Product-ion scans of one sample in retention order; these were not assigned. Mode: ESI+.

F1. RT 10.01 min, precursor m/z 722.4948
327.0677 9
383.1341 10
419.2458 7
439.1981 18
495.2623 21
496.2645 7
551.3270 15
607.3890 10
663.4555 34
664.4590 15
675.4958 17
676.4940 7
685.4373 100
686.4404 32

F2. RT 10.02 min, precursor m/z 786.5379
122.0708 100
123.0735 9
124.0609 76
125.0651 7
327.0676 6
383.1326 8
384.1333 4
439.1985 12
495.2636 15
496.2672 6
551.3262 13
607.3926 12
663.4545 33
664.4577 17

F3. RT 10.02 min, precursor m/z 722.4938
327.0676 6
383.1316 9
439.1981 12
495.2624 15
496.2660 7
551.3260 15
552.3267 5
607.3909 10
663.4557 30
664.4581 14
675.4918 16
676.4971 7
685.4361 100
686.4412 24

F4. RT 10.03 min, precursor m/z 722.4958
327.0651 7
383.1319 4
419.2445 6
439.1947 5
495.2620 11
551.3251 9
607.3922 6
663.4508 18
664.4592 8
675.4931 23
676.4962 8
685.4366 100
686.4402 26

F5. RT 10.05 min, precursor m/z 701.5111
149.1124 4
165.0695 5
166.0678 6
401.2375 4
415.2947 4
419.2467 40
420.2508 14
438.2789 4
637.5215 9
698.6018 9
699.5096 5
699.5834 7
699.9545 9
701.5100 100

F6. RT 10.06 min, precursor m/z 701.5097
123.0172 8
165.0712 6
370.2289 5
414.2888 8
415.3005 4
419.2448 41
420.2511 10
634.4497 4
637.5181 5
698.4792 6
699.4856 7
699.5582 7
699.6364 5
701.5105 100

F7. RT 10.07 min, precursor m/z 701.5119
414.2927 19
415.2961 15
419.2483 21
420.2492 6
425.3307 8
637.5202 4
698.5111 4
698.5662 8
699.3580 6
699.4769 5
699.5507 8
699.6195 9
699.9459 5
701.5106 100

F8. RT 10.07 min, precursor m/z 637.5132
135.0905 7
163.0499 5
217.0827 4
251.1164 5
305.1125 4
357.2685 32
358.2660 6
452.3589 5
547.5106 5
634.4442 12
634.4913 14
635.4415 4
635.4940 9
637.5153 100

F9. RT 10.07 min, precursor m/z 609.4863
81.0382 10
121.0766 10
163.0523 8
217.1092 9
247.1491 8
307.1523 9
325.2035 41
327.2142 8
357.2635 10
363.1754 9
606.5498 9
607.4218 9
607.4712 28
609.4875 100

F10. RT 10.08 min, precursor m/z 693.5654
159.0943 4
161.1081 3
180.0654 3
207.0794 3
209.0574 3
309.7863 3
380.2770 3
405.1854 4
414.2917 3
676.5662 5
690.5555 4
691.4571 6
691.5325 5
693.5656 100

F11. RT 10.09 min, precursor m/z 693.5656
161.1116 2
255.1943 2
353.2529 2
414.2968 3
633.4824 3
676.5707 4
678.5759 2
690.4794 3
690.5527 3
691.4083 2
691.4412 2
691.5494 3
691.6106 2
693.5669 100

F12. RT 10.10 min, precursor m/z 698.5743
304.1755 13
321.2481 15
414.2925 100
415.3007 34
419.2440 68
422.2629 11
631.4675 16
632.4594 12
633.5067 15
678.5817 13
679.5753 13
694.5898 15
695.5723 86
696.5731 49

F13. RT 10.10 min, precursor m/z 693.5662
353.2625 2
365.1872 1
379.2752 1
414.2943 2
630.5485 1
633.4783 2
634.4394 2
676.5736 5
678.5778 2
690.5435 2
691.5121 3
691.5631 3
691.6184 1
693.5661 100

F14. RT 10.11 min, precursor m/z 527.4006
147.0154 27
161.0322 13
179.0459 14
193.0647 18
267.1040 11
279.1061 11
283.1044 12
288.2627 10
296.1260 12
524.2559 11
525.2574 34
525.2971 17
525.5496 15
527.3986 100

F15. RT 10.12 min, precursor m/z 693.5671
249.1007 1
353.2605 2
414.3003 3
626.5220 1
633.4818 1
676.5681 2
677.5785 2
690.4523 1
690.5472 1
691.3370 1
691.4801 2
691.5441 2
691.6083 1
693.5655 100

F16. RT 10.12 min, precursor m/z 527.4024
147.0115 6
161.0332 14
170.9851 6
237.0942 6
279.1464 9
283.1771 5
283.2473 6
292.1586 5
380.2047 6
524.6042 6
525.2213 5
525.2615 16
525.3121 15
527.4033 100

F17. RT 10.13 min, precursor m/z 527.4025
147.0160 17
161.0313 17
195.0754 8
209.0646 6
281.1261 9
441.2159 8
466.2841 7
510.5099 6
524.5945 10
525.2250 8
525.2704 10
525.3069 17
525.3655 8
527.4034 100

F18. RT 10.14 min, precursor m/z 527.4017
123.0166 6
132.9974 4
147.0171 12
161.0329 15
211.0830 4
267.1105 3
279.1454 4
414.4071 4
467.2160 3
524.2802 6
524.6241 7
525.2239 7
525.2993 14
527.4017 100

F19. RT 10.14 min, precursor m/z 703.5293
329.1557 11
419.2445 100
420.2485 27
632.4510 8
633.4833 19
670.4938 11
699.9573 9
700.4952 15
700.5868 8
701.2113 8
701.3343 13
701.5099 80
701.5829 12
703.5250 53

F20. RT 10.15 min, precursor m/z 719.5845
269.1166 8
273.1689 7
321.1191 7
331.2058 6
357.2668 28
414.2835 8
675.5001 8
716.5251 6
716.5656 6
716.6507 6
717.5295 12
717.5801 16
717.6349 6
719.5829 100

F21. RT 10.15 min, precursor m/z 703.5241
267.1119 8
419.2469 100
420.2493 49
631.4669 9
632.4730 10
633.4860 18
634.4768 12
639.5201 9
700.2204 15
700.4872 11
701.2125 9
701.5079 49
701.5823 16
703.5303 39

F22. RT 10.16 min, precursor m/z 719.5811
239.2389 5
357.2785 8
379.2667 9
431.2893 6
438.2815 6
549.4777 6
716.5272 7
716.6071 5
717.2321 6
717.4459 7
717.5236 11
717.5736 11
717.9864 6
719.5781 100

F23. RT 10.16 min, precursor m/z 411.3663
181.0630 6
186.0939 12
187.1028 23
195.0792 4
199.1016 7
237.0901 7
251.1078 5
275.0059 5
279.1189 4
295.1367 5
323.1222 4
349.1896 9
409.2159 24
411.3645 100

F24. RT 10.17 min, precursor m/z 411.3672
123.0176 5
137.0320 3
137.1036 3
148.9588 4
179.0485 4
186.0923 6
187.1023 25
193.0608 4
200.1139 8
209.0641 4
251.1196 3
323.1444 3
409.2083 17
411.3658 100

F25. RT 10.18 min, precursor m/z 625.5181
186.9494 5
221.0969 5
269.9243 7
321.1259 6
349.9505 6
559.0201 6
607.5447 5
622.0284 100
622.4855 8
623.0356 23
623.3032 6
623.3698 5
623.5246 10
625.5184 50

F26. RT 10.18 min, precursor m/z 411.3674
123.0167 5
174.0912 4
186.0956 4
187.1032 30
188.1036 4
223.0753 4
237.0920 4
249.1341 3
295.1352 3
351.1720 3
409.1755 7
409.2054 8
409.2500 9
411.3654 100

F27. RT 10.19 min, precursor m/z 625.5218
277.1378 6
283.9557 6
293.1222 8
351.9468 8
393.9695 9
475.9920 5
540.0012 9
620.8882 5
622.0286 100
623.0270 22
623.2379 6
623.3101 13
623.5208 6
625.5181 85

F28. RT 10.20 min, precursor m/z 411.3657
181.1048 2
185.0876 6
186.0949 8
187.1038 43
188.1064 3
199.1028 6
213.1223 5
223.1525 3
295.1457 3
333.1591 2
349.1943 3
409.2074 9
409.2525 7
411.3660 100

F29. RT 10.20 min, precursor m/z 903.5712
479.2049 25
551.2326 17
552.2336 21
553.2774 13
579.2505 16
581.2700 12
597.2690 13
624.2552 31
625.2687 92
626.2611 33
763.5673 17
901.6202 14
901.6818 18
903.5683 100

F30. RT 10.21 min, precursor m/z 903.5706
175.1161 14
479.1998 15
551.2178 20
552.2313 20
579.2570 17
581.2695 15
624.2548 20
625.2672 73
626.2754 30
900.2946 15
900.6411 15
901.6155 24
901.6893 21
903.5674 100

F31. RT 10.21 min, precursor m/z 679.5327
84.0503 4
225.0607 4
265.1389 4
277.1241 4
413.3676 4
555.3195 4
615.4958 6
616.5096 4
645.5131 5
676.5366 12
676.6484 6
677.4022 6
677.5127 20
679.5312 100

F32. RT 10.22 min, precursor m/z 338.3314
83.0531 6
95.0572 5
111.0570 7
114.0668 4
128.0802 5
135.0957 7
142.1000 4
170.1402 5
283.2685 4
303.2843 11
321.3070 25
322.3105 6
336.2899 4
338.3331 100

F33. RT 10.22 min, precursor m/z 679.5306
84.0516 4
194.0479 4
195.0411 4
220.1062 4
399.2505 4
435.2851 4
477.3244 4
641.4493 4
676.5408 11
677.3879 4
677.4620 9
677.5117 16
677.5475 11
679.5342 100

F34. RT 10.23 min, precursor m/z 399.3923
95.0568 26
109.0745 39
135.0956 21
137.1070 17
149.1083 42
151.1251 29
163.1278 14
177.1449 14
179.1556 18
191.1589 14
203.1610 21
287.2597 13
397.1775 17
399.3916 100

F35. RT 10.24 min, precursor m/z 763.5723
107.0586 3
110.0795 3
153.1119 3
210.1344 3
221.0621 3
331.2196 3
407.2767 3
614.3420 3
679.5262 5
736.5874 2
747.6218 3
760.5920 5
761.5380 3
763.5713 100

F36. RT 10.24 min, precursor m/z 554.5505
83.0551 14
119.0611 14
147.0924 11
266.2663 16
270.2672 22
271.2713 13
273.2415 12
284.2807 47
313.2597 24
536.5388 36
537.5544 26
551.6295 63
552.6334 16
554.5485 100

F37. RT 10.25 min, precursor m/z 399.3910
95.0556 21
109.0739 17
121.0736 15
135.0936 18
137.1086 18
149.1080 30
151.1254 17
163.1267 14
177.1456 18
179.1580 13
191.1583 19
203.1593 13
235.2276 13
399.3911 100

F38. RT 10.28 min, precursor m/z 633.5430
123.0188 3
264.2532 6
321.2317 11
323.2478 14
324.2510 4
326.3735 3
333.2750 3
349.2648 3
593.4993 3
630.5023 8
630.5565 5
631.4652 20
631.5304 34
633.5439 100

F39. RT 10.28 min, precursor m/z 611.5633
85.0677 12
177.1472 14
247.2318 11
262.2410 10
265.2417 29
266.2703 12
283.2506 36
284.2785 14
311.2864 100
538.5248 14
548.5351 26
590.5565 12
609.3416 16
609.4894 41

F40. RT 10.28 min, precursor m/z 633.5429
107.0573 1
123.0144 1
321.2300 2
323.2487 9
324.2513 2
333.2669 1
355.2964 1
377.2617 3
613.5164 1
630.5503 2
631.3618 1
631.4653 9
631.5262 11
633.5441 100

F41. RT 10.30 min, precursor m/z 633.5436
197.0628 1
321.2268 1
323.2445 11
324.2487 2
329.1620 1
357.2072 1
377.2529 2
630.5510 3
631.0239 1
631.3184 1
631.4682 9
631.5266 4
631.5986 2
633.5433 100

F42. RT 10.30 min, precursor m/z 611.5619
125.0697 15
135.0934 16
247.2295 29
265.2400 29
266.2443 18
283.2519 52
311.2842 100
312.2888 24
329.2357 21
548.5308 15
608.5276 16
609.3318 26
609.3736 16
609.4882 72

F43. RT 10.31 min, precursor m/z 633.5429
271.1040 1
323.2454 9
324.2467 2
377.2597 2
378.2626 1
463.3497 1
464.3568 1
630.5404 1
631.1956 1
631.3301 1
631.3644 1
631.4689 9
631.5283 5
633.5431 100

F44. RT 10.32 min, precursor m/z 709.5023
641.5130 100
642.5155 36
695.7789 4
706.2381 6
706.5490 8
707.4814 5
707.6033 7

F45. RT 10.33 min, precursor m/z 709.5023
205.0641 6
641.5147 100
642.5190 47
643.5164 8
643.5566 6
694.5953 4
695.5778 7
706.5529 6
706.6166 7
707.1489 4
707.3531 5
707.5280 5
707.5775 9
707.6243 6

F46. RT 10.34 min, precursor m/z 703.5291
82.9133 6
409.1654 5
419.2464 15
633.4821 5
633.5199 4
634.4827 6
635.5045 4
642.5084 5
700.4929 5
701.3411 6
701.3831 4
701.5496 5
701.6080 4
703.5263 100

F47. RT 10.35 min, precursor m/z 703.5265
80.9150 4
419.2456 12
632.4720 4
633.4803 5
641.5099 3
642.5178 4
700.4033 3
700.5015 3
700.5562 2
701.3431 4
701.4700 5
701.5468 7
701.6047 2
703.5262 100

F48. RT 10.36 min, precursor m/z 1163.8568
219.0824 2
385.1740 1
397.2617 11
398.2629 4
415.2775 5
416.2685 2
439.2003 2
505.0114 1
771.5664 4
772.5607 6
789.5681 5
790.5687 6
1107.6372 1
1163.8558 100

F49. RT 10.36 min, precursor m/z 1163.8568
397.2659 10
398.2683 3
415.2703 3
416.2912 1
715.5527 1
771.5478 11
772.5654 6
773.5591 2
789.5712 5
790.5836 2
797.5328 1
997.3266 1
998.6830 2
1163.8574 100

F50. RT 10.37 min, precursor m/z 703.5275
82.9150 4
121.0746 3
123.0149 5
197.0560 3
419.2446 16
633.4867 6
634.4704 5
635.4940 6
641.5198 5
700.5643 5
700.6307 4
701.3984 3
701.5885 5
703.5236 100

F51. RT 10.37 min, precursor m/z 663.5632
282.2669 22
290.2755 16
291.1119 17
353.1614 12
382.3374 27
383.3450 14
463.3535 30
464.3544 29
465.3557 11
602.5460 13
631.4640 21
644.5534 19
660.5320 100
661.5236 66

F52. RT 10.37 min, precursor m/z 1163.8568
357.2682 1
358.2650 2
371.1534 1
397.2642 16
398.2629 2
399.2704 2
415.2725 4
733.5789 1
771.5570 11
772.5583 6
773.5623 3
789.5677 4
790.5778 2
1163.8547 100

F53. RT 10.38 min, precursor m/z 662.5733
139.0488 12
152.9639 9
193.0637 11
327.0679 10
377.2589 13
382.3389 14
403.2802 9
463.3526 33
464.3565 19
495.2655 17
561.5345 10
659.5215 100
660.5387 49
662.5703 83

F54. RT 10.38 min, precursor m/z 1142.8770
87.0120 5
149.1052 4
215.1605 6
221.1414 7
247.1550 8
261.1685 7
275.1855 9
340.2618 6
357.2691 100
358.2733 30
713.5505 10
714.5564 8
731.5645 6
1142.8854 19

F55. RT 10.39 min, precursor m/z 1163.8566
397.2662 14
398.2674 3
399.2675 1
415.2746 1
771.5568 14
772.5636 6
773.5574 1
774.5690 1
789.5637 5
790.5645 1
791.5993 1
1149.0754 1
1159.8916 1
1163.8555 100

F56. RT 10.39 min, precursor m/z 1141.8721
243.1950 6
247.1511 6
339.2541 7
355.2551 5
357.2698 100
358.2705 16
713.5565 14
1141.8695 23

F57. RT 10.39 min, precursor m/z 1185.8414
137.0703 4
200.8441 5
415.1696 5
419.2466 48
420.2474 12
420.3008 4
437.2574 18
793.5314 4
811.5529 33
812.5662 10
813.5559 6
907.8816 6
1102.7592 5
1185.8394 100

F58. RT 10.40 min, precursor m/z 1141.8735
163.1260 5
321.2522 4
339.2594 8
357.2699 100
358.2723 32
713.5540 8
731.5694 5
732.5665 5
1141.8696 29

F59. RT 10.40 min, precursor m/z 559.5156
81.0380 5
96.0613 6
123.0169 9
294.2682 6
294.2977 6
361.1775 8
369.2222 6
501.2833 5
512.4388 5
533.2482 7
557.2715 13
557.3414 6
557.4926 9
559.5167 100

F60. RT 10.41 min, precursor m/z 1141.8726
247.1507 5
339.2559 12
357.2695 100
358.2750 24
713.5496 14
714.5467 5
731.5646 5
1105.8578 4
1124.8479 6
1141.8845 32

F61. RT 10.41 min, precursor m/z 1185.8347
173.1001 3
215.1245 2
371.1301 2
419.2455 22
420.2505 3
437.2553 12
794.5475 4
811.5530 19
812.5566 8
813.5541 3
814.5485 4
830.7951 4
1183.6189 3
1185.8400 100

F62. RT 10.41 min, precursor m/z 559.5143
108.0164 6
122.0751 6
123.0175 6
291.1415 6
294.2673 12
296.2766 7
302.2751 6
371.2076 10
387.1965 6
556.2992 6
557.2819 7
557.4866 10
557.5322 6
559.5181 100

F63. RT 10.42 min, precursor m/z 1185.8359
419.2448 16
420.2474 7
437.2589 17
438.2627 7
793.5215 3
794.5510 2
811.5515 13
812.5530 11
813.5496 7
837.1498 2
1170.5818 3
1183.8016 2
1184.3251 3
1185.8402 100

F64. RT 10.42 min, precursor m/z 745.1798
232.9664 10
237.0874 11
333.2028 11
460.2810 22
461.2749 15
687.5513 9
730.5450 9
741.4011 10
741.6231 10
742.5399 28
743.0120 12
743.5378 12
743.5752 15
745.1776 100

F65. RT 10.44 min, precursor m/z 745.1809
82.9147 6
235.1150 6
247.1518 5
458.2612 6
460.2761 9
471.4141 5
482.2454 5
741.6044 9
742.5422 24
742.7704 8
743.4103 11
743.5571 13
743.6022 17
745.1808 100

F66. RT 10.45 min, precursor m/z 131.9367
78.9675 6
86.0657 5
103.9303 11
121.9400 100
122.9452 7
131.9379 77

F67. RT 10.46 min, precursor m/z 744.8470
237.0914 8
255.1930 9
265.1767 8
458.2675 8
460.2761 14
461.2837 9
541.4220 8
703.5261 10
741.5967 12
742.5350 26
742.5915 19
742.7523 12
743.0015 10
744.8464 100

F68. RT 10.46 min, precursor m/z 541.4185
147.0163 43
179.0498 6
209.0584 9
249.0938 9
257.2445 6
295.1403 7
351.2009 6
395.1967 6
439.3476 9
451.2386 6
475.4442 9
539.2446 7
539.2832 11
541.4205 100

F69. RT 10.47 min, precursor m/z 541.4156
121.0744 4
123.0177 5
147.0161 23
148.0220 6
209.0582 3
251.1118 4
255.1119 4
256.2453 4
267.1074 4
291.1021 3
475.4500 5
538.2918 5
539.2812 22
541.4175 100

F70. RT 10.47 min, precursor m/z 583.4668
115.0567 3
123.0165 8
137.0329 7
183.0449 3
209.0658 3
251.1099 5
351.1742 3
351.2090 4
393.1522 6
541.4219 6
581.2736 7
581.3249 13
581.5275 5
583.4672 100

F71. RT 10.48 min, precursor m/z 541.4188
123.0181 3
147.0160 24
177.0584 3
181.0720 3
191.0453 3
227.1654 4
233.1413 3
279.1480 4
475.4463 13
479.2927 3
538.4636 3
538.5903 3
539.2800 18
541.4172 100

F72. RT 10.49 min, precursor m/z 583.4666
123.0154 2
138.0359 1
237.0931 2
268.0692 1
311.1312 2
327.2183 2
423.1957 2
516.3036 1
541.4211 2
581.2891 5
581.3271 6
581.4622 2
581.5212 2
583.4655 100

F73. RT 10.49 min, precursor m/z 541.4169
95.0571 10
123.0140 5
147.0155 60
151.1288 5
181.0622 11
247.2226 6
249.2486 5
279.1435 6
475.4476 8
476.4451 13
521.4881 14
539.2833 20
539.5061 8
541.4178 100

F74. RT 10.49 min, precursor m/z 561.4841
83.0302 5
125.0671 5
216.0378 5
265.0935 7
294.2670 7
311.1375 5
369.2092 6
419.2977 5
485.2175 5
558.4938 6
559.2684 5
559.4374 8
559.5054 11
561.4839 100

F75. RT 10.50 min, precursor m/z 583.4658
121.0775 1
267.0871 1
310.1909 1
327.2254 1
541.3106 1
541.4157 2
568.5099 1
580.3108 1
580.5067 1
581.2745 3
581.3413 2
581.3668 2
581.4628 1
583.4663 100

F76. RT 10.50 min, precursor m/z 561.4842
83.0524 4
123.0166 6
148.9560 4
247.2257 3
294.2689 8
522.3477 4
558.5092 6
559.2556 4
559.2916 5
559.3498 4
559.3900 7
559.4533 3
559.5153 15
561.4838 100

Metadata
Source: Homo sapiens
Acquired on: maXis
Material: feces on swab
Treatment: storage in 100% ethanol
Title: 20200205 FecalKit LCMS Evaluation
